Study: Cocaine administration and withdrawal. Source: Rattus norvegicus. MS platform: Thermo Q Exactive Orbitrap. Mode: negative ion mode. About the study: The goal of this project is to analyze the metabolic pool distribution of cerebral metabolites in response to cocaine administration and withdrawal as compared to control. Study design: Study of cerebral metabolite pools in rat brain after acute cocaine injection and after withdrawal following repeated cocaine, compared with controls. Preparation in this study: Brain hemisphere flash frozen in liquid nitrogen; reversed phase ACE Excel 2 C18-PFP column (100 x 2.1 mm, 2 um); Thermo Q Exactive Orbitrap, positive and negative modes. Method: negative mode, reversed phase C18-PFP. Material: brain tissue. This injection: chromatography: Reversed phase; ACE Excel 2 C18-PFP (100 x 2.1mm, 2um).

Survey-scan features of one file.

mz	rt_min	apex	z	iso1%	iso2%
498.5	6.13	5.9e3	-	-	-
966.4	6.14	1.7e4	-	-	-
994.3	6.14	1.2e4	-	-	-
805.4	6.14	8.1e3	-	-	-
654.7	6.14	6.9e3	-	-	-
716.6	6.14	3.1e4	-	-	-
981.7	6.14	1.8e4	1	59	-
947.0	6.14	1.8e4	-	-	-
799.8	6.14	1.7e4	-	-	-
991.7	6.14	1.6e4	-	-	-
999.6	6.14	1.3e4	-	-	-
975.9	6.14	1.3e4	-	-	-
774.6	6.14	1.2e4	-	-	-
997.6	6.14	1.0e4	-	-	-
951.2	6.14	1.0e4	-	-	-
676.8	6.14	9.2e3	-	-	-
880.5	6.14	8.8e3	-	-	-
932.5	6.14	8.1e3	-	-	-
934.7	6.14	7.6e3	-	-	-
814.6	6.14	7.5e3	-	-	-
734.6	6.14	7.1e3	-	-	-
652.0	6.14	7.1e3	-	-	-
665.2	6.14	6.8e3	-	-	-
595.5	6.14	6.6e3	1	60	-
423.2	6.14	6.5e3	-	-	-
778.3	6.14	5.6e3	-	-	-
422.6	6.15	1.5e4	-	-	-
378.7	6.15	1.3e4	-	-	-
809.2	6.15	1.1e4	-	-	-
823.2	6.15	1.0e4	-	-	-
893.3	6.15	8.8e3	-	-	-
921.0	6.15	8.6e3	-	-	-
563.6	6.15	7.2e3	-	-	-
835.7	6.16	1.6e4	-	-	-
969.5	6.16	1.5e4	-	-	-
393.4	6.16	1.4e4	-	-	-
907.4	6.16	1.2e4	1	90	-
988.4	6.16	1.2e4	-	-	-
856.3	6.16	1.1e4	-	-	-
329.2	6.16	1.1e4	-	-	-
228.7	6.16	1.0e4	-	-	-
677.5	6.16	9.3e3	-	-	-
977.4	6.16	9.0e3	-	-	-
377.3	6.16	8.1e3	-	-	-
961.1	6.16	7.3e3	-	-	-
287.3	6.16	7.2e3	-	-	-
816.2	6.16	7.0e3	-	-	-
706.5	6.16	5.8e3	-	-	-
433.4	6.16	5.7e3	-	-	-
965.6	6.17	1.5e4	-	-	-
884.3	6.17	1.5e4	-	-	-
713.6	6.17	1.3e4	-	-	-
968.8	6.17	1.3e4	-	-	-
686.6	6.17	8.1e3	-	-	-
710.5	6.17	7.1e3	-	-	-
681.0	6.17	6.5e3	-	-	-
618.6	6.17	6.3e3	-	-	-
757.9	6.17	6.2e3	-	-	-
617.4	6.17	5.9e3	-	-	-
810.6	6.17	3.1e4	-	-	-
687.6	6.17	2.8e4	1	45	-
958.8	6.17	2.1e4	-	-	-
905.3	6.17	1.8e4	-	-	-
971.0	6.17	1.7e4	-	-	-
909.2	6.17	1.6e4	-	-	-
615.5	6.17	1.4e4	-	-	-
773.6	6.17	1.3e4	-	-	-
931.4	6.17	1.3e4	-	-	-
846.4	6.17	1.3e4	-	-	-
933.5	6.17	1.0e4	-	-	-
986.0	6.17	1.0e4	-	-	-
961.6	6.17	8.7e3	-	-	-
799.1	6.17	8.3e3	-	-	-
829.3	6.17	8.0e3	-	-	-
254.6	6.17	7.0e3	-	-	-
825.8	6.17	6.7e3	-	-	-
894.0	6.17	6.5e3	-	-	-
382.8	6.17	6.0e3	-	-	-
944.5	6.18	1.7e4	-	-	-
698.5	6.18	1.5e4	-	-	-
911.3	6.18	1.3e4	-	-	-
822.8	6.18	1.1e4	-	-	-
989.3	6.18	1.1e4	-	-	-
685.7	6.18	9.7e3	-	-	-
562.6	6.18	9.6e3	-	-	-
851.1	6.18	8.9e3	-	-	-
756.2	6.18	7.4e3	-	-	-
781.7	6.18	7.1e3	-	-	-
818.3	6.18	6.4e3	-	-	-
786.8	6.18	5.6e3	-	-	-
885.1	6.19	1.5e4	-	-	-
796.6	6.19	1.4e4	-	-	-
441.3	6.19	1.4e4	-	-	-
709.3	6.19	9.5e3	-	-	-
984.6	6.19	9.4e3	-	-	-
847.9	6.19	8.5e3	-	-	-
758.5	6.19	8.0e3	-	-	-
754.7	6.19	7.2e3	-	-	-
701.6	6.19	6.0e3	-	-	-
817.6	6.19	5.7e3	-	-	-
425.3	6.20	1.5e4	1	25	-
866.1	6.20	8.0e3	-	-	-
442.5	6.20	7.1e3	-	-	-
733.7	6.20	6.6e3	-	-	-
803.4	6.20	6.2e3	-	-	-
757.5	6.20	6.2e3	-	-	-
930.3	6.20	2.0e4	-	-	-
914.3	6.20	1.9e4	-	-	-
941.9	6.20	1.5e4	-	-	-
398.1	6.20	1.5e4	-	-	-
968.0	6.20	1.4e4	-	-	-
774.8	6.20	1.2e4	-	-	-
685.3	6.20	1.0e4	-	-	-
998.3	6.20	1.0e4	-	-	-
805.6	6.20	9.0e3	-	-	-
962.6	6.20	7.6e3	-	-	-
830.0	6.20	7.2e3	-	-	-
792.9	6.20	7.0e3	-	-	-
582.8	6.20	5.6e3	-	-	-
821.6	6.21	2.0e4	-	-	-
929.3	6.21	1.9e4	-	-	-
958.3	6.21	1.9e4	-	-	-
970.6	6.21	1.8e4	-	-	-
980.1	6.21	1.7e4	-	-	-
884.0	6.21	1.6e4	-	-	-
852.7	6.21	1.6e4	-	-	-
329.3	6.21	1.6e4	-	-	-
945.1	6.21	1.5e4	-	-	-
372.9	6.21	1.5e4	-	-	-
927.4	6.21	1.5e4	-	-	-
795.9	6.21	1.4e4	-	-	-
972.9	6.21	1.3e4	-	-	-
924.1	6.21	1.2e4	-	-	-
690.7	6.21	1.1e4	-	-	-
693.6	6.21	1.1e4	-	-	-
699.5	6.21	1.1e4	-	-	-
964.2	6.21	1.0e4	-	-	-
392.1	6.21	8.0e3	-	-	-
838.7	6.21	7.4e3	-	-	-
354.8	6.22	2.8e4	-	-	-
712.5	6.22	2.4e4	-	-	-
959.2	6.22	2.1e4	1	91	-
992.8	6.22	1.9e4	-	-	-
938.2	6.22	1.9e4	-	-	-
256.3	6.22	1.8e4	1	18	-
988.9	6.22	1.4e4	-	-	-
967.4	6.22	1.3e4	-	-	-
896.2	6.22	1.3e4	-	-	-
481.3	6.22	1.3e4	1	42	-
872.0	6.22	1.0e4	-	-	-
381.4	6.22	7.6e3	-	-	-
373.9	6.22	7.3e3	-	-	-
844.1	6.22	6.6e3	-	-	-
797.9	6.22	5.8e3	-	-	-
980.6	6.23	2.3e4	1	75	-
966.1	6.23	2.2e4	-	-	-
946.0	6.23	2.0e4	-	-	-
939.2	6.23	2.0e4	1	52	-
962.1	6.23	1.4e4	-	-	-
950.1	6.23	1.4e4	-	-	-
985.0	6.23	1.3e4	-	-	-
992.2	6.23	1.2e4	-	-	-
941.3	6.23	1.2e4	-	-	-
957.6	6.23	1.1e4	-	-	-
744.0	6.23	1.0e4	-	-	-
879.4	6.23	1.0e4	-	-	-
906.3	6.23	1.0e4	-	-	-
812.7	6.23	9.3e3	-	-	-
667.5	6.23	7.9e3	-	-	-
771.3	6.23	5.6e3	1	77	-
993.9	6.23	2.1e4	-	-	-
670.5	6.23	1.5e4	1	68	-
986.7	6.23	1.2e4	1	81	-
952.2	6.23	1.2e4	-	-	-
944.6	6.23	1.1e4	-	-	-
796.2	6.23	1.1e4	-	-	-
906.5	6.23	1.1e4	-	-	-
922.4	6.23	8.7e3	-	-	-
979.1	6.23	8.2e3	-	-	-
465.5	6.23	6.7e3	-	-	-
956.6	6.23	6.5e3	-	-	-
881.5	6.23	6.3e3	-	-	-
181.0	6.23	5.9e3	-	-	-
185.0	6.24	1.4e4	-	-	-
966.7	6.24	1.4e4	-	-	-
919.7	6.24	1.1e4	-	-	-
845.0	6.24	1.1e4	1	61	-
858.4	6.24	9.5e3	-	-	-
792.4	6.24	9.4e3	-	-	-
974.8	6.24	8.9e3	1	71	-
932.1	6.24	8.8e3	1	43	-
855.8	6.24	7.8e3	1	73	-
819.4	6.24	7.8e3	-	-	-
963.7	6.24	7.7e3	-	-	-
848.7	6.24	7.5e3	-	-	-
766.8	6.24	6.9e3	-	-	-
994.5	6.24	6.8e3	-	-	-
828.0	6.24	6.7e3	-	-	-
776.5	6.24	6.2e3	-	-	-
753.6	6.24	6.0e3	-	-	-
